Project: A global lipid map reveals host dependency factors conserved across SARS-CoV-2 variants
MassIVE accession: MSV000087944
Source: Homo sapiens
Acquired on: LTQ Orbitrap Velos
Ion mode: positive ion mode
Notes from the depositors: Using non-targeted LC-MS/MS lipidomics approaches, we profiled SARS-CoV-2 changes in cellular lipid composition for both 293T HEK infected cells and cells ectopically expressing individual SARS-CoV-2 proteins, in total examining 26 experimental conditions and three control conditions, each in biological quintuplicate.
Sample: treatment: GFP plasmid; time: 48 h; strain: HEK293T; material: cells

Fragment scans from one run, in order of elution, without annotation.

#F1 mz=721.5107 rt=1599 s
ProductMz = 105.9299; 114.0407; 115.8998; 115.9287; 140.8722; 140.8987; 151.1903; 169.0329; 184.0745; 185.0778; 246.7423; 472.9542; 501.9034; 575.6224; 619.8098
Relative = 6; 5; 5; 5; 5; 5; 5; 5; 100; 16; 5; 6; 6; 5; 5

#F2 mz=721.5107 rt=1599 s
ProductMz = 184.0925; 185.0626; 397.3593; 437.2386; 465.2801; 466.2592; 581.5599; 595.4610; 597.4778; 623.6884; 636.5034; 639.5273; 661.6006; 662.7706; 663.6641; 685.6609; 703.7006; 704.8636
Relative = 100; 27; 37; 24; 31; 18; 37; 26; 38; 20; 16; 38; 51; 27; 26; 16; 95; 16

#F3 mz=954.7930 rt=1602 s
ProductMz = 476.4731; 504.3601; 522.4397; 672.6203; 690.6920; 700.6262; 718.5834; 769.7437; 771.9267; 872.8314; 894.8334; 895.8583; 896.8044; 911.8702; 912.8110; 918.6042; 936.9965; 954.7883
Relative = 7; 4; 5; 4; 8; 3; 18; 4; 11; 5; 15; 22; 5; 3; 3; 3; 12; 100

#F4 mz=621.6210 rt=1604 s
ProductMz = 127.1425; 141.1274; 155.2001; 169.2034; 183.2367; 211.2539; 225.2450; 239.2780; 253.1779; 281.2451; 291.2982; 309.2477; 322.2800; 338.4130; 353.4008; 365.1741; 603.6259; 621.6214
Relative = 20; 43; 57; 41; 41; 23; 67; 29; 44; 77; 42; 93; 22; 47; 40; 30; 77; 100

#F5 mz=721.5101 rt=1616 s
ProductMz = 146.9825; 184.0743; 185.0793; 203.9358; 236.0681; 269.7839; 323.0899; 437.2076; 447.7519; 504.9744; 559.0148; 560.5668; 572.0804; 578.3453; 581.5235; 598.2179; 686.0088; 702.4952
Relative = 7; 100; 15; 6; 5; 6; 6; 6; 6; 6; 6; 6; 6; 6; 7; 6; 6; 6

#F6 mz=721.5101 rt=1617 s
ProductMz = 184.0715; 391.3345; 397.3062; 437.1559; 465.3387; 581.6169; 597.4891; 623.4992; 636.6135; 639.5338; 661.1371; 662.0919; 662.9250; 663.6138; 692.7317; 702.7125; 703.6473; 704.5657
Relative = 100; 14; 31; 31; 17; 26; 12; 28; 24; 25; 28; 24; 11; 25; 15; 54; 99; 11

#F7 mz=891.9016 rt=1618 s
ProductMz = 268.3015; 338.3076; 341.3547; 605.6018; 891.9047
Relative = 7; 13; 100; 74; 5

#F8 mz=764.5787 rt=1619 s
ProductMz = 184.1718; 497.5486; 507.6580; 508.5495; 521.7029; 623.5768; 624.4699; 637.0110; 663.5968; 679.3499; 704.0553; 704.9019; 705.7235; 706.6450; 721.6858; 729.6939; 745.6413; 746.7181
Relative = 8; 7; 11; 9; 8; 18; 6; 11; 14; 8; 8; 14; 19; 7; 10; 8; 42; 100

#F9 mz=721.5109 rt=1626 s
ProductMz = 183.9751; 397.3295; 437.2753; 465.2643; 489.7408; 532.7679; 533.5244; 581.4333; 594.8608; 597.5585; 603.7004; 636.2969; 639.3211; 661.4892; 663.3651; 703.0350; 703.7205; 704.7542
Relative = 100; 19; 33; 16; 11; 12; 12; 28; 17; 23; 13; 14; 22; 36; 32; 21; 70; 20

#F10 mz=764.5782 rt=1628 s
ProductMz = 463.4527; 497.5261; 598.8599; 623.6321; 640.7479; 662.2835; 663.4874; 673.9484; 677.6525; 679.3893; 681.8372; 704.6890; 705.6219; 706.7344; 722.4588; 745.8893; 746.6849; 747.5872
Relative = 10; 16; 8; 38; 15; 10; 22; 11; 8; 14; 9; 24; 9; 31; 10; 17; 100; 18

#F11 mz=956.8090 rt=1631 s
ProductMz = 478.3799; 496.3090; 653.8751; 657.3714; 658.4347; 672.4370; 673.1413; 699.7224; 700.6562; 703.8499; 718.5856; 719.4652; 746.5461; 888.5570; 896.8337; 899.0147; 938.8453; 956.8129
Relative = 7; 10; 3; 8; 13; 6; 3; 4; 10; 2; 18; 2; 4; 2; 4; 2; 19; 100

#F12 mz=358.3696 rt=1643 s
ProductMz = 114.1418; 200.0636; 241.1149; 245.2782; 246.2826; 282.2482; 284.3322; 298.2144; 300.1532; 339.4015; 340.3774; 341.3481
Relative = 4; 6; 4; 6; 8; 5; 4; 7; 4; 46; 100; 10

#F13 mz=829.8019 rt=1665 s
ProductMz = 523.8588; 570.2704; 571.1212; 812.7690
Relative = 100; 66; 76; 12

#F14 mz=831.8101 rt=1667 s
ProductMz = 523.5566; 524.5729; 525.5667; 570.6790; 571.6597; 572.6255; 814.8411
Relative = 10; 25; 24; 34; 100; 99; 6

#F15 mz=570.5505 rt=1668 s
ProductMz = 121.1465; 123.1490; 125.1281; 135.1440; 137.1447; 149.1819; 151.1744; 153.1757; 163.2025; 207.2494; 225.2331; 283.3256; 299.3215
Relative = 12; 12; 5; 21; 10; 14; 9; 4; 6; 10; 100; 5; 27

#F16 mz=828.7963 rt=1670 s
ProductMz = 523.5136; 543.5405; 545.5312; 546.5169; 549.5672; 550.5867; 568.6602; 569.6210; 571.5098; 572.5123; 573.5214; 574.5157; 577.5670; 578.5496; 599.5416; 600.5184; 811.7541
Relative = 24; 3; 46; 16; 12; 6; 4; 76; 100; 39; 22; 7; 9; 4; 66; 28; 4

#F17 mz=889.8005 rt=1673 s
ProductMz = 98.8639; 111.0446; 184.0743; 226.2529; 228.8190; 276.7974; 280.0543; 339.3392; 341.3538; 414.1285; 496.4264; 549.4907; 592.7717; 603.5860; 627.1481; 633.5445; 819.8466; 871.2175
Relative = 46; 19; 50; 20; 19; 18; 18; 60; 50; 22; 20; 19; 19; 46; 19; 100; 19; 27

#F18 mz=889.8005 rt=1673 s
ProductMz = 226.1883; 341.2877; 377.3902; 407.3079; 447.4361; 485.4456; 568.4470; 590.4850; 603.5142; 605.5986; 633.5699; 634.6093; 661.5118; 670.6459; 829.7725; 872.0272; 872.8289; 889.7941
Relative = 1; 3; 1; 2; 1; 1; 1; 2; 5; 5; 27; 10; 2; 1; 9; 2; 2; 100

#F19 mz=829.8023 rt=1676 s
ProductMz = 523.4928; 524.5090; 569.8866; 570.6302; 571.5731; 572.4738; 573.4852; 574.4966; 575.5093; 813.7946
Relative = 14; 21; 4; 46; 100; 8; 10; 6; 4; 6

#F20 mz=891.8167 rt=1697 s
ProductMz = 268.3000; 338.3067; 341.3542; 605.6009
Relative = 6; 14; 100; 71

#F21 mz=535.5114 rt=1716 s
ProductMz = 111.1305; 120.9947; 123.1033; 127.1101; 135.1525; 141.0882; 149.1097; 155.1939; 165.1517; 177.2090; 219.2078; 237.2479; 269.3190; 281.3080; 289.2282; 295.2580; 307.3633; 517.3431
Relative = 19; 34; 54; 19; 39; 32; 16; 24; 26; 27; 43; 48; 20; 100; 25; 70; 95; 33

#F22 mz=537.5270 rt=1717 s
ProductMz = 113.1286; 127.1592; 137.0305; 141.0399; 151.1830; 155.1503; 183.2262; 193.1783; 197.2374; 225.1728; 239.2452; 257.3058; 263.2402; 281.1770; 282.2152; 297.2785; 299.3154; 519.8391
Relative = 13; 11; 5; 18; 8; 17; 9; 4; 4; 31; 18; 8; 28; 100; 13; 27; 10; 14

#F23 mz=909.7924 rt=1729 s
ProductMz = 597.5392; 599.5188; 601.5191; 603.5681; 605.5336; 625.5340; 627.5522; 629.5596; 631.5692; 653.5593; 655.5968; 909.7859
Relative = 5; 12; 7; 10; 10; 81; 83; 7; 3; 22; 4; 100

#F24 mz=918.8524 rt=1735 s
ProductMz = 563.4888; 577.5336; 587.5822; 588.6392; 589.6168; 591.5602; 603.5233; 605.5841; 617.5668; 619.5660; 620.2814; 631.6088; 633.5089; 634.5499; 645.6094; 662.6396; 901.7483; 918.8427
Relative = 3; 10; 2; 2; 2; 18; 8; 36; 31; 45; 1; 10; 7; 3; 15; 3; 20; 100

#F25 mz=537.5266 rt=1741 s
ProductMz = 99.0954; 123.0433; 125.1551; 139.1758; 141.1779; 151.1255; 165.0408; 169.1886; 183.2313; 225.2464; 239.2187; 257.2682; 263.2942; 281.2388; 297.3637; 299.3102; 519.4918
Relative = 17; 5; 4; 3; 19; 3; 4; 21; 17; 44; 25; 6; 38; 100; 60; 6; 4

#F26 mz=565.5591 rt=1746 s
ProductMz = 113.1339; 127.1569; 141.1385; 151.1431; 155.1908; 169.1982; 197.2200; 225.2637; 253.2509; 282.2765; 291.3577; 297.2455; 299.3450; 309.3032; 310.3688; 325.3971; 547.4807; 548.5781
Relative = 16; 15; 22; 12; 20; 32; 14; 24; 52; 17; 28; 29; 11; 100; 9; 14; 8; 10

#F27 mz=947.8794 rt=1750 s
ProductMz = 107.0928; 121.1088; 165.1828; 211.2531; 260.0439; 273.1378; 340.9467; 344.2642; 354.3879; 446.2677; 490.5939; 666.5895; 757.3745; 818.8178; 906.4940; 924.2159
Relative = 50; 52; 53; 63; 55; 51; 59; 54; 58; 55; 60; 61; 100; 62; 79; 61

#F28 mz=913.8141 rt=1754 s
ProductMz = 599.5980; 600.5583; 601.5795; 602.6073; 603.5803; 606.6449; 607.6448; 608.6211; 609.7100; 627.6282; 628.6212; 629.5988; 630.6068; 631.6213; 635.6146; 655.6819; 656.6505; 657.6323
Relative = 6; 19; 19; 8; 6; 13; 14; 6; 4; 29; 89; 100; 33; 34; 4; 6; 23; 27

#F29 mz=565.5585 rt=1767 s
ProductMz = 113.0699; 123.1618; 127.1392; 141.1031; 155.0539; 169.1088; 183.1452; 197.2003; 225.2020; 239.2790; 253.2223; 263.3091; 281.2062; 297.2599; 308.1155; 309.2849; 325.3708; 327.3997
Relative = 21; 12; 22; 31; 39; 41; 26; 18; 12; 24; 60; 11; 50; 58; 13; 100; 19; 12

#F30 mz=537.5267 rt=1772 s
ProductMz = 113.1044; 123.1186; 127.1430; 141.1872; 151.1653; 155.1020; 169.1677; 183.2213; 193.1942; 225.2458; 239.0995; 263.2788; 281.1571; 282.2032; 297.2860; 299.3738; 504.1872; 519.3978
Relative = 12; 6; 21; 20; 8; 24; 22; 10; 6; 29; 13; 25; 100; 13; 32; 13; 9; 14

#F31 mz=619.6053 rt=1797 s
ProductMz = 113.1231; 137.0297; 141.1544; 155.1699; 169.1988; 183.1135; 225.1900; 253.2592; 263.3128; 281.2632; 293.3007; 309.2180; 335.3904; 349.4036; 351.4058; 363.4379; 379.2762; 601.5923
Relative = 17; 18; 27; 33; 39; 32; 19; 39; 37; 62; 36; 100; 23; 26; 47; 38; 21; 50

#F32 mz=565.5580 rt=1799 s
ProductMz = 113.1321; 127.1011; 141.0507; 155.0499; 169.1995; 183.1678; 197.2458; 225.2397; 239.2000; 253.1929; 263.2776; 281.1964; 291.2685; 297.3279; 309.2108; 310.1582; 325.2716; 547.4166
Relative = 16; 24; 20; 24; 24; 20; 14; 7; 12; 31; 7; 42; 35; 35; 100; 10; 12; 11

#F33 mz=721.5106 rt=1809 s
ProductMz = 184.0980; 365.3359; 366.4005; 397.2899; 475.3763; 581.2794; 601.5026; 639.1807; 645.4122; 653.1217; 661.5548; 663.3927; 664.6387; 677.2604; 695.7256; 702.7507; 703.6310; 704.6053
Relative = 100; 19; 20; 21; 21; 36; 37; 97; 24; 26; 53; 28; 26; 19; 21; 19; 36; 31

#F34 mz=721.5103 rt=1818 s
ProductMz = 184.1243; 292.3041; 364.3978; 397.3246; 437.2939; 463.5259; 580.7906; 636.5787; 639.3320; 660.7128; 661.6527; 662.8065; 663.5659; 685.4055; 688.1472; 703.1990; 703.8303; 704.8328
Relative = 74; 33; 27; 49; 47; 27; 34; 28; 100; 27; 27; 46; 29; 33; 27; 32; 50; 51

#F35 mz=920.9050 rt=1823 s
ProductMz = 222.9861; 388.8574; 499.3772; 619.6566; 639.5255; 640.7405; 647.9249; 771.4383; 778.2528; 805.5305; 835.5494; 838.7460; 853.0682; 860.6180; 862.5861; 893.6906; 903.2245; 904.7171
Relative = 28; 41; 38; 39; 32; 28; 29; 48; 91; 46; 45; 35; 30; 100; 67; 26; 50; 38

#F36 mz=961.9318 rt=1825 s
ProductMz = 661.5898; 705.8237; 842.3045; 901.7144; 926.7198; 943.7899; 944.8741
Relative = 5; 4; 3; 8; 48; 19; 100

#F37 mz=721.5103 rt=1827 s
ProductMz = 184.0964; 330.2693; 397.3828; 447.3893; 557.2380; 595.4007; 597.5148; 601.5614; 605.2780; 638.4471; 639.1194; 663.4321; 665.5646; 675.5508; 677.4553; 703.0529; 703.7879; 704.6862
Relative = 84; 18; 38; 21; 20; 45; 27; 18; 18; 20; 37; 100; 25; 17; 24; 25; 56; 23

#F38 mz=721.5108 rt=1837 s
ProductMz = 184.0706; 397.3959; 437.1280; 487.1900; 580.9591; 597.5573; 618.4784; 635.8212; 639.1357; 639.7648; 645.5069; 653.1001; 661.4183; 663.4151; 675.5215; 687.6024; 699.3132; 703.5095
Relative = 67; 57; 95; 30; 28; 43; 31; 38; 53; 39; 54; 50; 61; 100; 28; 28; 43; 97

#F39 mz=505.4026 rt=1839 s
ProductMz = 249.1916; 269.3061; 281.2338; 337.3470; 370.3936; 385.4591; 387.1999; 389.2730; 420.1389; 423.1132; 434.2283; 437.1092; 445.3180; 446.7506; 447.3655; 487.3506; 488.2557; 496.5402
Relative = 13; 12; 14; 22; 24; 13; 16; 12; 15; 41; 12; 30; 55; 16; 84; 100; 82; 20

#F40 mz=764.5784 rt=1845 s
ProductMz = 395.2760; 471.3950; 493.3906; 595.4974; 615.0972; 623.6514; 663.0916; 683.6080; 695.2889; 701.4301; 702.6233; 704.6265; 705.7510; 706.5410; 720.5386; 728.5589; 745.6893; 746.5867
Relative = 18; 28; 14; 20; 17; 25; 30; 14; 14; 14; 16; 38; 35; 16; 19; 16; 45; 100

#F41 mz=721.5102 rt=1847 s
ProductMz = 183.9586; 185.1981; 397.2692; 437.2283; 441.1324; 557.0731; 563.2024; 597.5672; 604.1102; 625.9355; 636.3331; 639.2123; 647.5267; 653.0416; 661.4598; 662.0720; 663.3918; 703.5159
Relative = 20; 16; 27; 14; 16; 15; 20; 30; 18; 14; 31; 100; 16; 46; 44; 14; 64; 39

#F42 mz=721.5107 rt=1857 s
ProductMz = 184.0731; 397.3502; 408.2303; 437.2154; 465.3441; 523.4721; 533.4312; 557.1774; 570.6706; 597.5239; 636.3712; 639.1707; 659.2796; 661.3138; 663.4771; 678.9323; 691.2773; 703.5443
Relative = 100; 27; 21; 26; 21; 18; 20; 20; 18; 49; 33; 21; 22; 80; 96; 32; 18; 78

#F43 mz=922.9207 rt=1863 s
ProductMz = 227.2537; 579.4900; 616.4404; 625.4817; 633.6869; 694.6878; 716.1575; 723.6631; 769.8591; 786.7854; 805.6137; 840.5706; 855.1995; 861.5561; 863.3149; 887.6547; 905.0443; 905.7716
Relative = 13; 25; 20; 31; 21; 15; 16; 15; 33; 17; 17; 62; 42; 14; 100; 27; 63; 23

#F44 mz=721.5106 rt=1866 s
ProductMz = 184.0761; 345.4241; 364.3623; 371.2806; 397.2805; 401.2943; 415.1049; 437.2441; 549.2825; 559.8428; 639.2501; 650.7441; 653.2488; 660.9981; 661.6237; 663.4861; 703.5255; 704.6507
Relative = 58; 20; 39; 25; 100; 20; 38; 42; 29; 26; 76; 19; 43; 27; 33; 98; 37; 21

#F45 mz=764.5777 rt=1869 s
ProductMz = 599.8464; 614.0906; 624.3856; 639.0868; 663.7069; 679.3175; 681.9260; 682.7892; 694.5410; 696.2549; 696.9979; 703.6475; 704.5963; 705.7230; 733.4560; 745.5914; 746.6584; 747.6566
Relative = 8; 10; 11; 7; 37; 16; 24; 29; 9; 15; 13; 11; 18; 12; 8; 24; 100; 13

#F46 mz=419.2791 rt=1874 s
ProductMz = 127.0751; 149.1626; 209.2090; 254.9944; 269.0394; 275.1187; 293.2885; 301.1528; 331.3753; 336.3426; 337.0868; 351.0130; 359.2620; 361.1775; 377.2555; 400.4370; 401.4899; 402.4019
Relative = 19; 9; 5; 100; 90; 9; 7; 3; 4; 8; 18; 13; 8; 9; 7; 6; 20; 7

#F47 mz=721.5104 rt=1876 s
ProductMz = 184.0813; 185.0802; 397.2612; 398.3906; 437.3660; 443.1169; 509.3380; 580.9078; 595.2314; 636.1572; 639.4728; 652.5472; 653.2568; 660.8989; 661.5572; 663.4314; 703.4933; 704.5222
Relative = 91; 34; 46; 29; 30; 27; 23; 45; 23; 51; 85; 63; 58; 27; 40; 58; 100; 27

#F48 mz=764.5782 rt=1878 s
ProductMz = 596.4958; 614.9657; 624.0654; 628.8882; 640.6349; 663.4531; 681.5131; 683.2156; 696.5377; 703.9427; 705.5679; 706.4213; 707.5131; 716.7186; 721.5585; 745.5948; 746.5494; 747.4324
Relative = 15; 20; 13; 16; 31; 25; 16; 12; 14; 19; 16; 19; 18; 14; 24; 39; 100; 14

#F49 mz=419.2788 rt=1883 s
ProductMz = 127.0296; 149.1212; 255.0097; 269.0462; 275.2589; 293.3357; 301.3378; 334.3142; 337.2704; 351.1087; 359.3134; 361.3373; 383.4035; 401.4487
Relative = 8; 10; 97; 100; 14; 11; 3; 4; 25; 12; 12; 6; 4; 11

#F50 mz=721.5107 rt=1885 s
ProductMz = 184.1184; 359.2788; 364.4086; 397.2997; 437.2585; 489.1472; 503.3132; 557.4237; 571.2830; 579.4193; 636.5206; 639.0186; 639.7919; 653.0797; 661.4598; 663.4275; 703.6486; 704.5574
Relative = 73; 21; 23; 34; 26; 19; 26; 31; 24; 19; 31; 92; 34; 45; 47; 74; 100; 35

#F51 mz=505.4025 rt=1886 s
ProductMz = 247.2340; 255.0701; 256.1469; 354.8092; 365.3242; 375.2488; 417.4641; 423.3158; 424.0516; 437.1503; 441.4431; 445.1852; 446.0609; 447.3956; 462.6869; 477.3976; 487.5516; 488.6695
Relative = 10; 12; 20; 19; 20; 17; 11; 57; 19; 49; 16; 45; 21; 41; 11; 11; 100; 28

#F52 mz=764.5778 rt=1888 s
ProductMz = 452.1339; 506.6152; 600.6693; 662.9602; 663.6181; 682.6053; 683.5743; 695.2124; 696.1802; 696.9720; 703.1086; 704.6648; 706.5759; 735.2052; 745.7482; 746.6876; 747.5784; 748.5513
Relative = 10; 10; 12; 15; 14; 26; 14; 11; 21; 27; 10; 10; 18; 19; 13; 100; 18; 11

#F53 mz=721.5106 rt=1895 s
ProductMz = 184.0365; 364.3976; 371.3292; 397.2966; 437.3561; 443.2465; 465.2951; 469.2606; 547.1164; 581.7338; 638.1957; 639.1760; 652.9348; 661.6874; 663.4619; 664.0770; 703.6514; 705.3396
Relative = 56; 16; 15; 24; 26; 23; 23; 15; 14; 18; 18; 62; 32; 35; 100; 16; 28; 23

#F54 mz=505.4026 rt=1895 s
ProductMz = 255.1389; 256.2983; 341.0821; 354.9831; 379.1271; 387.2292; 391.0795; 420.9738; 423.0907; 423.9856; 431.1400; 437.0966; 445.2722; 447.1847; 461.9318; 487.4077; 488.3487; 505.4058
Relative = 17; 17; 29; 41; 16; 16; 17; 27; 87; 16; 22; 70; 70; 47; 20; 73; 100; 39

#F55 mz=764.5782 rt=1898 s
ProductMz = 184.2055; 506.5460; 597.1947; 614.3446; 623.9413; 626.6181; 649.2149; 663.5923; 679.4341; 681.7514; 682.4869; 696.3653; 697.1226; 704.5004; 705.6306; 706.5179; 745.7431; 746.6403
Relative = 8; 14; 9; 15; 8; 9; 8; 26; 14; 25; 24; 27; 20; 22; 21; 15; 23; 100

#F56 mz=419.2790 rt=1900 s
ProductMz = 85.0708; 127.0405; 173.0342; 254.9898; 268.2178; 269.0159; 275.1194; 293.2024; 301.1158; 303.3092; 331.3357; 336.8898; 351.1820; 359.2927; 361.2785; 363.1735; 401.4056; 402.3060
Relative = 5; 4; 5; 92; 7; 100; 14; 4; 7; 3; 4; 16; 9; 9; 11; 4; 23; 4

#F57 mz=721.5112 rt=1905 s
ProductMz = 184.0914; 397.3803; 437.3192; 443.1831; 465.0697; 531.7021; 571.1895; 579.6253; 581.7940; 594.8932; 597.5497; 639.1061; 653.1082; 660.3093; 661.5687; 663.3645; 677.7211; 703.7401
Relative = 100; 28; 30; 27; 64; 26; 28; 26; 71; 30; 38; 75; 63; 37; 94; 66; 28; 71

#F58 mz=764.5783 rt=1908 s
ProductMz = 535.6248; 620.0771; 623.5602; 628.8412; 663.5435; 679.2183; 681.5827; 682.5524; 683.3696; 696.3830; 704.5825; 705.5306; 706.7979; 714.0812; 720.6185; 745.4393; 746.6028; 747.7267
Relative = 8; 7; 16; 7; 15; 10; 14; 36; 7; 26; 20; 8; 18; 13; 7; 9; 100; 15

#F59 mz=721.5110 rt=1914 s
ProductMz = 184.0433; 185.0887; 366.2773; 397.2617; 437.1317; 561.4378; 595.2945; 597.5266; 633.6522; 638.8519; 639.7478; 653.1750; 661.4107; 662.9307; 663.5856; 677.5404; 691.4476; 703.3830
Relative = 100; 22; 20; 31; 26; 20; 31; 27; 19; 61; 43; 67; 73; 28; 45; 21; 39; 61

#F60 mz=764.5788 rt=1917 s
ProductMz = 185.0356; 368.2043; 430.2469; 523.4930; 534.5632; 623.5494; 624.7067; 663.3922; 679.0432; 679.7243; 682.4918; 683.3519; 697.1563; 705.2160; 707.0447; 718.6937; 745.8163; 746.6666
Relative = 13; 13; 12; 11; 12; 21; 24; 28; 16; 11; 45; 14; 23; 20; 12; 19; 33; 100

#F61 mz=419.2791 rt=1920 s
ProductMz = 149.0415; 186.9901; 254.9836; 268.9439; 269.9777; 275.0580; 293.2509; 301.8866; 336.2186; 337.1449; 350.8786; 358.9174; 360.1531; 361.1530; 383.3976; 401.3165; 402.2340
Relative = 7; 4; 84; 100; 3; 6; 6; 3; 7; 20; 5; 6; 3; 6; 6; 15; 4

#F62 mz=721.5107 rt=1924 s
ProductMz = 184.0663; 185.1887; 397.3767; 437.3200; 495.3224; 541.3890; 554.2609; 557.2839; 581.5637; 595.2124; 601.2780; 639.5693; 650.6355; 653.1901; 661.4573; 663.5612; 703.7647; 704.7430
Relative = 72; 24; 57; 44; 24; 19; 19; 18; 30; 38; 22; 58; 16; 42; 61; 100; 49; 18

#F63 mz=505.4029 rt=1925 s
ProductMz = 248.1458; 341.0861; 355.0176; 417.2414; 418.7049; 423.1540; 424.0300; 431.4867; 437.0132; 443.4492; 445.3118; 446.4477; 447.2588; 461.1667; 462.8806; 487.3813; 488.3934; 496.9625
Relative = 16; 17; 18; 12; 15; 82; 11; 11; 54; 14; 51; 27; 48; 19; 18; 100; 53; 23

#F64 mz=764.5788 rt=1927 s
ProductMz = 371.2280; 477.3974; 564.5182; 599.8937; 637.6107; 638.6083; 663.4371; 679.3810; 682.3708; 696.3873; 704.2128; 704.8992; 705.5634; 721.7648; 729.8631; 745.8385; 746.6440; 747.4634
Relative = 10; 9; 8; 15; 9; 11; 30; 16; 28; 25; 22; 13; 10; 13; 14; 39; 100; 8

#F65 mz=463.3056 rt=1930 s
ProductMz = 162.0185; 179.0359; 261.0849; 299.0993; 323.1854; 337.0815; 345.0710; 357.2108; 380.9612; 381.8762; 394.9862; 403.2845; 405.1452; 417.0986; 427.3416; 444.1311; 445.4062; 446.1432
Relative = 8; 24; 7; 13; 10; 10; 8; 7; 84; 12; 100; 18; 45; 7; 7; 9; 41; 19

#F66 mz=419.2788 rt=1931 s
ProductMz = 149.0597; 186.9910; 254.9639; 268.9530; 274.2997; 275.1222; 293.1266; 301.2703; 336.1167; 337.1412; 351.2281; 359.3121; 361.2026; 401.2885
Relative = 4; 4; 90; 100; 5; 4; 8; 6; 5; 16; 6; 5; 6; 14

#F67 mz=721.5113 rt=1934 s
ProductMz = 184.0205; 357.0209; 397.3597; 436.8527; 557.2297; 571.0724; 581.3908; 597.5604; 620.2028; 636.6356; 639.1601; 639.7766; 660.9363; 661.5695; 663.4429; 702.5509; 703.6760; 704.4686
Relative = 54; 34; 26; 19; 20; 28; 22; 27; 18; 19; 100; 29; 32; 26; 86; 25; 54; 27

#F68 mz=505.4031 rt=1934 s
ProductMz = 244.9575; 255.0569; 319.6967; 347.3867; 355.0007; 355.9711; 365.2725; 370.9937; 423.0979; 437.0063; 444.0982; 445.1676; 447.2520; 463.3209; 469.4633; 487.4275; 488.3483; 488.9917
Relative = 13; 22; 15; 23; 23; 15; 17; 31; 100; 48; 18; 40; 48; 16; 16; 96; 98; 41

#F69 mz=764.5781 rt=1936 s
ProductMz = 451.1202; 498.0649; 605.7476; 620.2859; 638.6821; 640.7446; 645.4368; 678.8659; 682.0612; 682.9878; 692.4519; 696.0087; 696.9792; 704.5132; 707.2216; 737.9190; 745.8022; 746.5835
Relative = 12; 14; 13; 10; 28; 19; 10; 11; 38; 54; 15; 56; 19; 16; 18; 11; 33; 100

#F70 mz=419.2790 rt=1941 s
ProductMz = 71.0533; 148.9687; 254.9759; 268.9790; 275.1229; 293.0383; 301.2725; 336.9797; 337.8445; 351.0253; 358.1216; 359.1986; 361.2105; 401.3000
Relative = 3; 6; 56; 100; 5; 8; 5; 16; 4; 9; 3; 11; 10; 8

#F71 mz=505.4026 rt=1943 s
ProductMz = 254.9679; 269.0859; 329.2008; 357.3691; 362.2794; 365.0154; 415.3325; 420.2434; 423.3103; 437.1229; 445.2737; 446.3560; 447.3429; 461.4362; 469.4628; 487.4448; 488.4970; 497.2437
Relative = 15; 11; 12; 14; 11; 13; 17; 23; 68; 100; 28; 11; 30; 22; 16; 85; 55; 42

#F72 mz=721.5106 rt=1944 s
ProductMz = 184.1246; 265.2903; 397.2449; 491.9907; 557.2969; 579.5094; 580.8204; 585.9001; 597.6152; 637.5386; 639.2784; 640.0881; 653.2153; 660.7838; 661.4777; 663.3746; 703.7395; 704.5084
Relative = 57; 18; 50; 19; 28; 25; 18; 20; 19; 28; 100; 19; 66; 31; 21; 71; 61; 25

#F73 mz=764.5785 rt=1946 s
ProductMz = 433.3447; 614.8889; 644.4406; 648.3154; 663.5894; 664.3909; 678.9446; 679.9239; 682.2418; 695.2440; 697.1436; 704.7285; 705.5043; 706.5807; 743.8743; 745.7401; 746.5950; 747.5132
Relative = 13; 12; 15; 15; 19; 11; 16; 11; 25; 13; 14; 38; 17; 24; 14; 11; 100; 20

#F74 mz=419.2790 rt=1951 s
ProductMz = 127.1655; 148.9837; 186.8291; 254.9516; 265.2990; 268.9633; 274.9706; 293.1939; 336.3775; 337.1779; 343.2541; 351.1270; 359.2030; 361.2749; 401.4243
Relative = 7; 9; 3; 85; 5; 100; 10; 4; 6; 13; 3; 8; 10; 6; 13
